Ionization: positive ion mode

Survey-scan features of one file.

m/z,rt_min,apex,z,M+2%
578.484,4.19,2.7e4,-,-
573.205,4.19,2.7e4,-,-
676.893,4.19,2.7e4,-,-
798.681,4.19,2.6e4,-,-
585.942,4.19,2.4e4,-,-
581.929,4.20,7.6e4,-,-
674.425,4.20,7.2e4,-,-
575.080,4.20,6.9e4,-,-
674.255,4.20,6.8e4,3,-
587.650,4.20,6.6e4,-,-
581.790,4.20,6.5e4,-,-
582.072,4.20,6.4e4,-,-
581.505,4.20,5.9e4,-,-
588.363,4.20,5.9e4,-,-
675.914,4.20,5.4e4,3,-
582.781,4.20,5.3e4,1,55
675.416,4.20,5.2e4,3,-
578.934,4.20,4.9e4,-,-
576.355,4.20,4.3e4,-,-
576.483,4.20,4.1e4,-,-
580.653,4.20,3.8e4,-,-
588.928,4.20,3.8e4,-,-
572.500,4.20,3.8e4,-,-
664.736,4.20,3.8e4,-,-
578.631,4.20,3.7e4,-,-
674.760,4.20,3.6e4,-,-
580.509,4.20,3.6e4,-,-
578.087,4.20,3.6e4,-,-
585.788,4.20,3.6e4,-,-
806.695,4.20,3.5e4,-,-
805.702,4.20,3.4e4,-,-
580.940,4.20,3.4e4,-,-
805.501,4.20,3.4e4,-,-
565.929,4.20,3.4e4,-,-
579.085,4.20,3.3e4,-,-
814.508,4.20,3.3e4,-,-
676.741,4.20,3.3e4,-,-
667.415,4.20,3.1e4,-,-
683.585,4.20,3.0e4,-,-
806.493,4.20,2.9e4,-,-
583.485,4.20,2.9e4,-,-
671.241,4.20,2.6e4,-,-
571.629,4.20,2.6e4,-,-
670.238,4.20,2.5e4,-,-
673.246,4.20,2.5e4,-,-
806.893,4.20,2.3e4,-,-
680.742,4.20,2.1e4,-,-
587.510,4.20,7.4e4,-,-
682.422,4.20,7.1e4,3,-
587.798,4.20,6.5e4,-,-
683.254,4.20,6.4e4,1,-
681.597,4.20,6.3e4,3,-
581.365,4.20,6.0e4,-,-
588.217,4.20,5.9e4,-,-
681.767,4.20,5.6e4,3,-
594.795,4.20,5.6e4,-,-
581.085,4.20,5.5e4,-,-
591.364,4.20,5.4e4,-,-
586.947,4.20,5.4e4,-,-
586.798,4.20,5.2e4,-,-
588.076,4.20,4.7e4,-,-
594.084,4.20,4.5e4,-,-
683.418,4.20,4.3e4,-,-
587.943,4.20,4.2e4,-,-
588.503,4.20,4.1e4,-,-
689.268,4.20,4.0e4,3,-
588.791,4.20,4.0e4,-,-
590.795,4.20,4.0e4,-,-
587.093,4.20,4.0e4,-,-
690.586,4.20,3.6e4,-,-
815.499,4.20,3.4e4,-,-
584.938,4.20,3.3e4,-,-
588.641,4.20,3.2e4,-,-
824.103,4.20,3.1e4,-,-
594.225,4.20,3.0e4,-,-
576.070,4.20,2.9e4,-,-
688.763,4.20,2.9e4,3,-
679.099,4.20,2.9e4,-,-
592.951,4.20,2.9e4,-,-
590.944,4.20,2.8e4,-,-
591.644,4.20,2.7e4,-,-
814.310,4.20,2.7e4,-,-
591.794,4.20,2.7e4,-,-
814.708,4.20,2.5e4,-,-
687.749,4.20,2.4e4,-,-
587.243,4.20,2.3e4,-,-
593.375,4.20,2.2e4,-,-
598.493,4.20,2.2e4,-,-
700.929,4.20,2.2e4,-,-
823.115,4.20,2.1e4,-,-
598.342,4.20,2.0e4,-,-
690.419,4.20,1.9e4,2,-
593.798,4.21,7.5e4,-,-
593.946,4.21,7.2e4,1,-
600.799,4.21,6.2e4,-,-
689.762,4.21,6.2e4,3,-
689.925,4.21,5.8e4,1,-
600.232,4.21,5.2e4,-,-
594.506,4.21,5.2e4,-,-
697.264,4.21,4.7e4,2,-
